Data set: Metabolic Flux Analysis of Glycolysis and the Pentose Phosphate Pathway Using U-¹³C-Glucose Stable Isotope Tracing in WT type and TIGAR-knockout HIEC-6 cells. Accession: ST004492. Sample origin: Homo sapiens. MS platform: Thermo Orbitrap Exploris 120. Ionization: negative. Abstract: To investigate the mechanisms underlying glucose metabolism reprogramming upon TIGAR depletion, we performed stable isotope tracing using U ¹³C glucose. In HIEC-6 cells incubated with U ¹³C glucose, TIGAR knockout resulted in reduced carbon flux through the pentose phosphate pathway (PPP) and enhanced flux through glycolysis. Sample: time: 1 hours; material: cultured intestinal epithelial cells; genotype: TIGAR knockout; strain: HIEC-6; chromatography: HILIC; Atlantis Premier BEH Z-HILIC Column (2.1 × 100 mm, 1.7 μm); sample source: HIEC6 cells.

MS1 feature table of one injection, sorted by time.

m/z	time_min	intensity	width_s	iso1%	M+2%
115.0037	6.05	2.5e5	6	-	-
177.8953	6.05	1.8e5	7	-	-
118.9269	6.05	5.1e5	9	-	-
242.0799	6.05	4.5e5	5	-	-
536.0689	6.06	7.0e5	2	16	-
190.9860	6.06	2.4e5	16	-	-
194.9005	6.06	2.0e5	4	-	-
117.9287	6.06	1.7e6	4	-	-
114.9341	6.06	7.8e5	2	-	-
199.8510	6.06	3.2e5	1	-	-
137.8918	6.06	2.7e5	5	-	-
203.0866	6.07	4.1e5	8	-	-
238.9688	6.07	2.1e5	30	-	-
158.9391	6.08	1.1e6	17	-	-
196.9100	6.08	3.9e5	12	-	-
99.9257	6.08	4.4e5	9	-	-
304.9791	6.08	3.9e5	10	-	-
192.9114	6.09	1.4e6	5	-	-
176.8953	6.09	1.1e6	5	-	-
177.9031	6.09	4.0e5	4	-	-
96.9601	6.10	2.9e5	2	-	-
96.9696	6.10	2.0e6	5	-	-
265.0426	6.10	1.3e6	3	-	-
319.0436	6.10	3.4e5	2	9	-
201.0255	6.10	3.2e5	8	-	-
114.9341	6.10	7.6e5	4	-	-
331.9276	6.10	2.8e5	4	-	-
259.0224	6.10	2.0e5	4	-	-
118.9269	6.11	4.3e5	2	-	-
349.0540	6.11	1.9e5	2	-	-
330.9297	6.11	1.8e5	3	-	-
200.8511	6.11	1.9e5	2	-	-
238.9131	6.11	1.8e5	7	-	-
96.9601	6.12	1.9e6	1	-	-
364.9677	6.12	4.2e5	2	-	-
194.9010	6.13	2.0e5	3	-	-
218.8519	6.13	1.4e6	4	7	-
516.1067	6.13	7.6e5	3	17	10
274.8722	6.13	6.1e5	3	-	-
194.9273	6.13	5.7e5	1	-	-
135.8948	6.14	1.0e6	1	-	-
314.7846	6.14	4.5e5	2	27	-
178.8843	6.14	4.0e5	3	-	-
198.8811	6.14	3.8e5	2	-	-
137.8918	6.14	3.7e5	6	6	-
200.8512	6.14	3.3e5	3	-	-
259.8394	6.14	1.9e6	1	-	-
194.9274	6.14	1.3e6	1	-	-
179.8826	6.14	1.0e6	1	-	-
197.8854	6.14	8.8e5	2	11	-
99.9257	6.14	4.9e5	9	-	-
278.8096	6.14	4.9e5	2	32	14
132.9002	6.14	4.5e5	7	-	-
98.9559	6.14	4.5e5	2	-	-
194.8910	6.14	3.8e5	2	-	-
174.9374	6.14	3.6e5	2	-	-
197.8950	6.14	3.6e5	3	-	-
234.8199	6.14	3.0e5	2	-	-
180.8421	6.14	2.7e5	9	-	-
178.8442	6.14	2.4e5	9	-	-
336.8780	6.14	2.0e5	3	34	-
198.8838	6.14	1.9e5	2	-	-
274.8261	6.14	1.8e5	2	-	-
276.8205	6.14	1.6e6	2	28	6
292.8367	6.14	1.3e6	3	17	6
191.9838	6.14	5.8e5	1	-	-
213.8988	6.14	2.8e5	3	-	-
318.8675	6.14	2.3e5	2	26	-
404.9043	6.14	2.2e5	2	24	-
199.8510	6.15	1.4e6	4	-	-
372.8084	6.15	4.2e5	2	-	-
215.8595	6.15	3.5e5	4	-	-
354.7978	6.15	2.4e5	2	33	-
297.8288	6.15	1.9e5	3	-	-
588.0749	6.16	7.9e5	3	18	6
594.0951	6.16	3.0e5	3	12	-
114.9341	6.17	7.4e5	2	-	-
117.9287	6.17	1.5e6	2	-	-
191.9839	6.18	6.1e5	7	-	-
177.9031	6.19	3.7e5	18	-	-
96.9696	6.19	1.0e6	3	-	-
118.9269	6.19	4.6e5	7	-	-
141.0169	6.19	9.5e5	4	7	-
114.9341	6.19	7.4e5	2	-	-
218.9583	6.19	1.9e5	28	-	-
117.9287	6.20	1.7e6	4	-	-
168.9895	6.20	3.8e5	2	-	-
485.1988	6.20	2.4e5	9	-	-
158.9391	6.22	8.2e5	3	-	-
114.9341	6.22	6.7e5	8	-	-
259.0224	6.22	3.2e5	2	-	-
135.8950	6.23	7.8e5	2	-	-
118.9269	6.23	4.2e5	3	-	-
275.0885	6.24	2.0e5	2	-	-
201.0255	6.25	9.4e5	2	-	-
168.9893	6.25	3.7e5	4	-	-
193.0263	6.25	2.5e5	1	-	-
573.3988	6.25	2.3e5	5	-	-
644.9094	6.25	1.9e5	8	-	-
584.8880	6.26	8.6e5	7	-	-
660.8832	6.26	4.7e5	7	28	-
545.4313	6.26	6.5e5	3	33	-
622.9269	6.26	5.1e5	5	-	-
304.9790	6.26	5.1e5	15	20	-
533.9483	6.26	3.5e5	3	46	-
426.8536	6.26	3.4e5	5	-	-
827.3927	6.26	3.2e5	3	-	-
816.4044	6.26	2.6e5	3	-	-
605.9132	6.26	2.5e5	3	38	26
592.9958	6.26	2.2e5	4	28	-
622.8857	6.26	1.7e5	6	-	-
426.0221	6.27	1.9e6	4	11	-
280.9493	6.27	1.4e6	5	-	-
263.4753	6.27	1.3e6	4	22	-
511.0052	6.27	1.2e6	4	6	-
274.8722	6.27	1.2e6	5	-	-
197.8950	6.27	1.0e6	3	14	-
117.9287	6.27	9.6e5	2	-	-
481.9418	6.27	7.8e5	5	-	-
427.8514	6.27	6.6e5	5	-	-
191.0197	6.27	6.6e5	3	10	-
193.0264	6.27	3.7e5	2	21	19
281.4475	6.27	3.3e5	5	-	-
659.8854	6.27	2.6e5	6	-	-
264.4738	6.27	2.1e5	2	-	-
500.9500	6.27	2.0e5	6	37	-
549.9521	6.27	2.0e5	5	-	-
178.8843	6.27	1.2e6	2	-	-
527.9703	6.27	1.1e6	5	-	-
482.9394	6.27	1.0e6	5	-	-
392.9033	6.27	8.6e5	4	15	13
280.4504	6.27	8.6e5	5	-	-
296.8202	6.27	8.2e5	5	25	8
527.9578	6.27	7.5e5	4	27	16
562.4072	6.27	5.9e5	5	-	-
218.9422	6.27	4.8e5	13	-	-
516.9731	6.27	4.5e5	3	38	-
194.9008	6.27	4.1e5	4	-	-
573.8977	6.27	3.6e5	4	24	-
566.9256	6.27	2.9e5	5	-	-
544.9327	6.27	2.9e5	3	-	-
111.0088	6.27	2.9e5	3	-	-
198.8932	6.27	2.7e5	4	-	-
275.8722	6.27	2.5e5	4	-	-
114.9493	6.27	2.2e5	9	-	-
809.9208	6.27	2.1e5	3	-	-
549.9398	6.27	1.9e5	4	34	-
621.9293	6.28	6.6e5	5	-	-
563.4057	6.28	4.5e5	4	16	-
410.9139	6.28	4.5e5	4	16	23
216.8564	6.28	4.2e5	3	-	-
168.9894	6.28	4.2e5	7	-	-
534.4475	6.28	3.6e5	3	45	-
545.9320	6.28	3.4e5	4	-	-
256.8617	6.28	3.2e5	5	-	-
623.9240	6.28	2.8e5	5	21	-
826.8931	6.28	2.7e5	3	71	32
838.3819	6.28	2.6e5	3	58	-
556.4227	6.28	2.5e5	2	55	-
565.9007	6.28	2.3e5	5	-	-
798.9304	6.28	2.2e5	3	59	-
815.9054	6.28	1.9e5	3	82	47
603.9566	6.28	1.8e5	4	-	-
217.0030	6.28	7.0e5	8	9	-
191.9838	6.28	5.1e5	4	-	-
567.9230	6.28	4.9e5	6	24	-
564.9084	6.28	3.0e5	5	-	-
483.9362	6.28	2.9e5	4	25	-
199.8510	6.29	1.1e6	4	-	-
99.9256	6.29	3.6e5	2	-	-
201.0255	6.29	1.2e6	7	8	19
609.9609	6.29	3.1e5	5	-	-
625.9342	6.29	2.6e5	4	-	-
425.0807	6.29	5.0e5	4	14	12
643.9115	6.29	2.2e5	7	-	-
666.8913	6.29	2.0e5	8	-	-
78.9590	6.30	1.9e6	5	-	-
96.9696	6.30	7.9e5	1	-	-
682.8651	6.30	3.7e5	8	-	-
247.0572	6.30	3.4e5	2	-	-
574.3974	6.30	1.8e5	5	-	-
346.0557	6.30	1.8e5	7	-	-
338.0664	6.31	9.4e5	2	14	4
229.0466	6.31	6.3e5	3	-	-
178.8843	6.31	5.9e5	2	-	-
346.9823	6.31	5.1e5	3	10	-
583.8901	6.31	3.2e5	7	-	-
437.9916	6.31	3.2e5	2	17	-
317.7792	6.31	4.1e5	8	-	-
99.9256	6.31	3.6e5	1	-	-
316.7791	6.32	1.1e6	8	-	-
216.8607	6.32	1.9e5	9	-	-
481.9979	6.32	1.8e5	4	-	-
194.9011	6.32	2.4e5	2	-	-
199.8510	6.33	1.2e6	8	-	-
96.9696	6.34	8.1e5	1	-	-
132.9002	6.34	4.4e5	12	-	-
191.9838	6.35	4.9e5	4	-	-
296.8292	6.35	2.9e5	16	-	-
117.9288	6.36	1.4e6	1	-	-
276.8205	6.36	5.1e5	17	-	-
271.0572	6.37	2.0e5	3	-	-
78.9590	6.37	9.4e5	3	-	-
96.9696	6.37	7.3e5	5	-	-
261.0728	6.37	2.7e5	3	-	-
132.9002	6.38	3.8e5	2	-	-
354.0612	6.38	5.9e5	3	14	7
191.9838	6.38	4.4e5	1	-	-
402.0109	6.38	2.2e5	4	-	-
275.0885	6.39	2.4e5	3	-	-
135.8949	6.39	9.0e5	2	8	-
118.9269	6.39	3.7e5	4	-	-
168.9893	6.40	3.8e5	6	-	-
176.8953	6.41	8.6e5	2	-	-
114.9341	6.41	7.1e5	4	-	-
99.9257	6.41	3.9e5	9	-	-
610.0900	6.42	4.1e5	3	12	-
238.9688	6.42	1.8e5	15	-	-
176.8953	6.42	9.6e5	2	-	-
191.9839	6.42	5.4e5	3	-	-
192.9114	6.43	1.1e6	3	-	-
132.9002	6.43	4.2e5	2	-	-
117.9287	6.43	1.6e6	7	-	-
620.0202	6.43	3.2e5	4	20	7
141.0169	6.44	9.1e5	13	-	-
742.0683	6.44	7.8e5	3	27	6
114.9341	6.44	6.6e5	1	-	-
114.9341	6.46	6.7e5	2	-	-
137.8918	6.46	3.1e5	5	-	-
132.9002	6.46	4.4e5	2	-	-
96.9696	6.47	5.3e5	2	-	-
191.9838	6.47	5.7e5	1	-	-
190.9860	6.47	2.2e5	15	-	-
134.0472	6.48	2.9e5	25	-	-
236.9713	6.49	1.1e6	16	-	-
141.0169	6.49	1.0e6	3	-	-
213.9083	6.49	1.9e5	14	-	-
132.9002	6.49	4.1e5	4	-	-
192.9114	6.50	1.0e6	4	-	-
114.9341	6.50	7.1e5	2	-	-
191.9838	6.50	5.6e5	11	-	-
96.9696	6.51	4.5e5	1	-	-
168.9893	6.51	3.7e5	4	-	-
118.9269	6.52	4.5e5	4	-	-
117.9287	6.53	1.7e6	7	-	-
176.8953	6.53	9.0e5	7	-	-
114.9341	6.53	7.8e5	2	-	-
99.9257	6.54	4.0e5	6	-	-
192.9114	6.56	1.1e6	6	-	-
176.8953	6.56	9.3e5	3	-	-
96.9696	6.56	5.3e5	9	-	-
238.9129	6.57	1.8e5	15	-	-
199.8510	6.57	6.4e5	5	-	-
316.8901	6.57	4.7e5	4	32	-
191.0197	6.57	4.0e5	1	-	-
376.8567	6.57	1.8e5	2	32	-
200.8512	6.58	1.9e5	14	-	-
690.0445	6.58	7.3e5	6	50	-
78.9590	6.58	6.5e5	8	-	-
679.0542	6.59	2.8e5	4	78	-
733.0521	6.59	2.0e5	5	-	-
678.5545	6.59	1.9e5	3	-	-
921.0376	6.59	1.9e5	5	-	-
193.0264	6.60	1.4e6	3	-	-
667.5640	6.60	3.9e5	5	-	-
649.1016	6.60	2.7e5	4	-	-
554.1231	6.60	3.6e5	3	18	-
296.0634	6.61	3.9e5	4	31	-
112.0121	6.61	3.7e5	4	-	-
650.0945	6.61	2.4e5	4	57	-
539.8788	6.61	1.6e6	7	10	-
306.0766	6.61	1.4e6	4	10	-
111.0200	6.61	4.3e5	8	-	-
168.9893	6.61	4.2e5	6	-	-
363.9916	6.61	4.1e5	5	-	-
287.9210	6.61	3.6e5	4	-	-
459.9123	6.61	3.5e5	5	-	-
74.1187	6.61	3.2e5	3	-	-
334.5274	6.61	3.2e5	4	-	-
538.0218	6.61	2.7e5	4	-	-
74.2296	6.61	2.6e5	5	-	-
613.0485	6.61	2.3e5	3	-	-
569.0585	6.61	2.2e5	4	31	-
484.9658	6.61	2.0e5	4	-	-
306.0574	6.61	1.8e5	4	-	-
362.9939	6.61	1.5e6	4	9	8
306.0667	6.61	1.1e6	3	21	-
338.0487	6.61	1.0e6	3	12	10
111.0088	6.61	9.5e5	3	-	-
201.0710	6.61	5.8e5	6	18	13
114.9493	6.61	5.0e5	4	-	-
487.9780	6.61	4.3e5	4	13	-
156.9446	6.61	2.1e5	4	-	-
251.9617	6.61	1.9e5	2	-	-
193.0264	6.62	1.3e6	3	20	24
361.9962	6.62	9.9e5	4	-	-
202.0788	6.62	9.2e5	7	-	-
128.0353	6.62	8.8e5	5	-	-
254.0782	6.62	5.0e5	4	16	-
197.8950	6.62	4.7e5	5	16	-
159.9392	6.62	3.8e5	5	-	-
631.0589	6.62	3.6e5	4	44	-
113.0155	6.62	3.5e5	4	-	-
143.0462	6.62	3.0e5	3	-	-
335.0243	6.62	2.4e5	4	-	-
196.0365	6.62	2.4e5	4	-	-
709.0755	6.62	2.1e5	3	36	-
187.9957	6.62	2.1e5	4	-	-
173.0091	6.62	2.0e5	4	-	-
881.5879	6.62	2.0e5	3	81	-
73.0295	6.62	2.0e5	113	-	-
79.0082	6.62	1.9e5	3	-	-
651.0943	6.62	1.8e5	4	70	-
78.9590	6.62	1.4e6	3	-	-
334.0260	6.62	9.6e5	4	6	-
402.9949	6.62	8.9e5	4	12	-
281.0375	6.62	7.1e5	4	-	-
274.8722	6.62	6.5e5	5	-	-
668.5625	6.62	4.2e5	5	45	-
133.0143	6.62	3.0e5	6	-	-
273.0922	6.62	3.0e5	3	-	-
614.1553	6.62	2.8e5	3	-	-
232.9536	6.62	2.3e5	4	-	-
909.5476	6.62	2.0e5	3	109	-
203.0866	6.63	7.6e5	7	-	-
634.1300	6.63	5.7e5	5	-	-
671.0564	6.63	5.5e5	5	-	-
483.9649	6.63	4.8e5	5	-	-
564.9517	6.63	3.5e5	4	32	16
427.8515	6.63	3.1e5	5	-	-
256.8616	6.63	1.8e5	4	-	-
286.0504	6.63	1.8e5	3	-	-
477.9230	6.63	1.8e5	5	-	-
178.8843	6.63	5.3e5	4	-	-
269.4357	6.63	5.1e5	5	-	-
655.1088	6.63	4.9e5	5	26	-
380.9626	6.63	4.9e5	3	-	-
598.9021	6.63	3.6e5	8	-	-
603.4716	6.63	2.7e5	4	118	-
195.0331	6.63	2.7e5	2	-	-
635.1211	6.63	2.1e5	4	-	-
194.9010	6.64	2.8e5	5	-	-
350.8604	6.64	2.2e5	13	-	-
229.9519	6.64	2.0e5	3	-	-
540.8770	6.64	1.8e5	4	-	-
442.0170	6.64	4.9e5	5	18	-
599.8999	6.64	3.6e5	6	43	-
538.8810	6.65	4.4e5	7	-	-
504.9432	6.65	3.3e5	5	-	-
689.0463	6.65	6.3e5	7	-	-
269.9104	6.65	4.3e5	3	13	-
561.8607	6.65	3.4e5	5	-	-
503.1807	6.65	1.9e5	5	-	-
199.8510	6.66	8.5e5	9	-	-
194.9006	6.66	2.1e5	5	-	-
132.9002	6.67	4.1e5	6	-	-
96.9696	6.68	4.1e5	7	-	-
316.7790	6.68	2.9e5	7	-	-
201.0255	6.69	4.1e5	5	-	-
295.8311	6.70	8.8e5	7	-	-
99.9257	6.70	4.1e5	8	-	-
192.9114	6.71	1.1e6	3	-	-
137.8918	6.71	3.3e5	5	-	-
176.8953	6.71	9.7e5	4	-	-
276.8205	6.72	3.8e5	7	-	-
168.9893	6.72	3.5e5	1	-	-
191.9839	6.73	5.0e5	4	-	-
114.9341	6.73	7.0e5	4	-	-
292.8367	6.73	3.4e5	7	-	-
96.9696	6.75	3.9e5	2	-	-
296.8293	6.75	2.3e5	7	-	-
635.9445	6.75	2.6e5	4	-	-
622.9908	6.75	2.2e5	3	24	-
634.9467	6.75	2.0e5	3	-	-
585.0472	6.75	9.5e5	4	11	5
601.0091	6.75	5.5e5	4	17	-
173.1043	6.75	4.1e5	1	-	-
176.8953	6.76	1.0e6	3	-	-
135.8948	6.76	9.3e5	2	-	-
402.9949	6.76	6.6e5	4	-	-
199.8510	6.76	6.4e5	2	-	-
132.9002	6.76	3.9e5	5	-	-
192.9114	6.77	1.4e6	2	-	-
137.8918	6.77	3.2e5	11	-	-
131.0826	6.78	8.8e5	1	-	-
191.9839	6.79	5.9e5	4	-	-
177.9031	6.79	3.9e5	10	-	-
78.9590	6.79	3.7e5	2	-	-
176.8953	6.79	1.2e6	4	-	-
196.9044	6.79	4.2e5	5	-	-
192.9114	6.80	1.6e6	3	-	-
114.9341	6.80	7.8e5	1	-	-
168.9894	6.80	4.4e5	2	5	-
118.9269	6.80	4.9e5	22	5	-
99.9257	6.80	4.4e5	4	-	-
96.9696	6.80	3.6e5	9	-	-
141.0169	6.81	8.9e5	5	-	-
131.0826	6.81	1.4e6	2	6	-
156.0779	6.81	1.9e5	6	-	-
191.9839	6.82	5.3e5	2	-	-
